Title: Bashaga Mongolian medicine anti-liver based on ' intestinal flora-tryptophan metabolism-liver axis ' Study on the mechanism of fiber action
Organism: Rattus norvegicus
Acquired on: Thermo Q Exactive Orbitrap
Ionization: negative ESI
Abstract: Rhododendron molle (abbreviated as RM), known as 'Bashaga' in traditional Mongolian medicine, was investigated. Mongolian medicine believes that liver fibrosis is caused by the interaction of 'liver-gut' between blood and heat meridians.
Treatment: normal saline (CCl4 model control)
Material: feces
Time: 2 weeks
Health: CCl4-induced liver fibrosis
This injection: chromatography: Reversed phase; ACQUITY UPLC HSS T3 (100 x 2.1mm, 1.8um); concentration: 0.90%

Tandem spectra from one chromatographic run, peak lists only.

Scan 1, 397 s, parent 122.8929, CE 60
63.6640  100, 100.7893  94, 93.7997  94, 53.7227  82

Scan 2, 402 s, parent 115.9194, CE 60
99.9244  100, 115.9193  9, 100.9245  3

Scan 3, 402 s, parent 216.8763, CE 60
124.8898  100, 61.9869  69, 144.0074  6, 68.0370  5, 145.1128  4, 131.8884  4, 53.0598  3, 71.0731  3

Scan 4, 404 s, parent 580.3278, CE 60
116.0493  100, 144.0444  52, 146.0595  16, 131.0365  13, 542.0612  12, 216.1159  9, 72.8772  9, 104.8827  9, 96.9309  9, 67.0935  8

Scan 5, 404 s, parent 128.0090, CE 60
92.3425  100, 101.3212  73, 98.9596  67, 84.3333  64, 60.0713  58, 65.3675  55, 50.5245  55, 54.9801  52

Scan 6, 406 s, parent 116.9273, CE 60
99.9245  100, 116.9272  14, 100.9246  11

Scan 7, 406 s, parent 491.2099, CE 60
99.9244  100, 116.9272  96, 115.9194  12, 103.9189  9, 87.9241  8, 445.2057  7, 74.9524  7, 61.9870  7, 475.9914  7, 480.1055  6, 106.9428  5, 83.0948  5, 154.8046  5

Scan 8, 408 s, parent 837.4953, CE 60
103.9193  100, 87.9239  81, 170.0529  59, 397.0064  55, 173.0599  54, 194.7826  50, 80.0839  42

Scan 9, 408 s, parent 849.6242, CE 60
718.6188  100, 706.1624  98, 331.7638  86, 407.6610  81, 533.6799  77, 183.1805  76, 295.8765  76, 598.4180  75, 381.7553  74, 74.0151  61

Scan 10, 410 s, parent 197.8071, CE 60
162.8381  100, 160.8412  35, 61.9870  11

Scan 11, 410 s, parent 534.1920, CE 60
92.3424  100, 447.1039  23, 122.5248  20, 69.2766  19, 94.4219  19, 71.2890  17, 102.9558  16, 52.3640  15

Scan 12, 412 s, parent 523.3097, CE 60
96.9584  100, 121.1144  16, 113.1101  16, 252.1120  15

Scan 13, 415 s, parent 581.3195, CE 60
61.9869  100, 144.0446  6, 159.8844  5, 390.1307  5, 115.8484  4, 203.2227  4, 378.0007  4, 90.0137  4

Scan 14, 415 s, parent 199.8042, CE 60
162.8380  100, 164.8351  79, 61.9870  5, 99.9242  4

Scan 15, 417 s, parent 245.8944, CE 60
61.9869  100, 92.3411  8

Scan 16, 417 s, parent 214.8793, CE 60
122.8929  100, 61.9869  59, 144.0078  29

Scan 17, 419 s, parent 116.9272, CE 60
99.9244  100, 116.9271  14, 100.9245  13

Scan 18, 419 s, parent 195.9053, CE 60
160.8411  100, 103.9188  96, 61.9870  24

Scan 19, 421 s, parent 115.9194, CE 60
99.9244  100, 115.9193  8

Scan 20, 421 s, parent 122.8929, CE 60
92.3432  100, 62.3002  59, 96.1885  55, 90.3554  55, 56.8999  53, 66.5144  52, 71.2375  49

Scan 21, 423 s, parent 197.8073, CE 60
162.8381  100, 160.8413  35, 61.9869  22, 103.9186  4, 142.8943  4, 172.9931  3, 113.0843  3, 61.9897  3

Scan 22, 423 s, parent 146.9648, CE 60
61.9869  100, 87.9239  19, 58.9575  9

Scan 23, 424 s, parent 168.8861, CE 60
61.9870  100, 122.8929  98, 93.4814  5, 115.4791  5, 50.2491  5, 59.4372  4, 58.3436  4

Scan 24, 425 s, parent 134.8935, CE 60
99.9245  100, 134.8933  33, 92.3419  7, 100.9249  7, 60.2877  5, 101.4861  5, 58.8703  5, 105.2421  5, 79.4380  5, 66.5943  5

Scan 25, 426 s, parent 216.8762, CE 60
124.8899  100, 61.9869  95, 151.1140  5, 99.9244  4, 116.9270  4, 96.8965  4, 69.0033  4, 59.0407  4

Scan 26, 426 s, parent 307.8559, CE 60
92.3409  100, 61.2883  56, 176.5935  55, 66.4339  47

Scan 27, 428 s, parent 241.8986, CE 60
103.9188  100, 61.9869  19

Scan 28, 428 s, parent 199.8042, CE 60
162.8380  100, 164.8348  74, 99.9242  7, 61.9869  4

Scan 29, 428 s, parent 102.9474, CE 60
99.5185  100, 100.9245  89, 93.9108  81

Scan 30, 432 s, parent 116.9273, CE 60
99.9244  100, 100.9245  13, 116.9272  13

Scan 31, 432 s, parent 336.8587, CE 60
98.9139  100, 208.3940  97, 96.9587  95, 77.5184  86, 88.7395  86

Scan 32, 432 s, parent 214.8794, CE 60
122.8929  100, 61.9869  60, 144.0080  18

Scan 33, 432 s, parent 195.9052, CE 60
160.8411  100, 103.9189  64, 61.9869  19

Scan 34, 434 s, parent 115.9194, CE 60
99.9244  100, 115.9194  10, 100.9247  4

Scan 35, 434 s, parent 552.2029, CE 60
78.9576  100, 99.9243  8, 62.9628  7

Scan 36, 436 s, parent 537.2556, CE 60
61.9869  100, 78.9576  93, 96.9589  10, 448.2232  7, 319.7841  6, 150.9187  6, 316.6555  6, 79.9561  6, 131.0961  6, 65.0229  6

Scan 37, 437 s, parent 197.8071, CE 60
162.8379  100, 160.8410  43

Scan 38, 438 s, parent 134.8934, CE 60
99.9244  100, 134.8934  44, 100.9244  12

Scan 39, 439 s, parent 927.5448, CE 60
78.9575  100, 319.9708  12, 216.1869  12, 670.1409  12, 116.9176  11, 307.2253  11, 108.0630  11, 146.0490  11, 185.1906  11, 295.2783  10, 197.2365  10, 93.9118  9

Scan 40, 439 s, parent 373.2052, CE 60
79.9559  100

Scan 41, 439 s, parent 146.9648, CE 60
61.9869  100, 87.9239  5, 58.9575  3

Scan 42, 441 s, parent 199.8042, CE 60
162.8379  100, 164.8351  94, 99.9245  22, 61.9868  9

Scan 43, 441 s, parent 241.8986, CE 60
103.9188  100, 61.9869  19

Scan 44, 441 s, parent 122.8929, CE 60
67.7364  100, 87.9238  88, 73.3261  87, 108.5804  84, 66.4684  84, 71.5885  77, 77.2613  76, 55.3923  72, 83.2653  71, 83.1604  69

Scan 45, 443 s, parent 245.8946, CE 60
61.9869  100

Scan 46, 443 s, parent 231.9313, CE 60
99.9244  100, 61.9871  95, 84.8822  61, 140.1458  61, 91.0660  56, 118.0127  55

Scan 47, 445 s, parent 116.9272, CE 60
99.9244  100, 116.9272  15, 100.9245  12

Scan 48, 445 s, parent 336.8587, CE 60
92.3430  100, 95.6639  22, 251.2817  20, 61.9872  19, 81.4205  19, 103.0741  18, 143.7508  18, 176.5187  18, 85.3823  17, 94.7894  17, 82.1337  16, 51.2954  15

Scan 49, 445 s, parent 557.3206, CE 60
61.9869  100

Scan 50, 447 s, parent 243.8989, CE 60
61.9869  100, 103.9187  5

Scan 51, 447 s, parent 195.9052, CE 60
103.9189  100, 160.8411  73, 61.9869  24
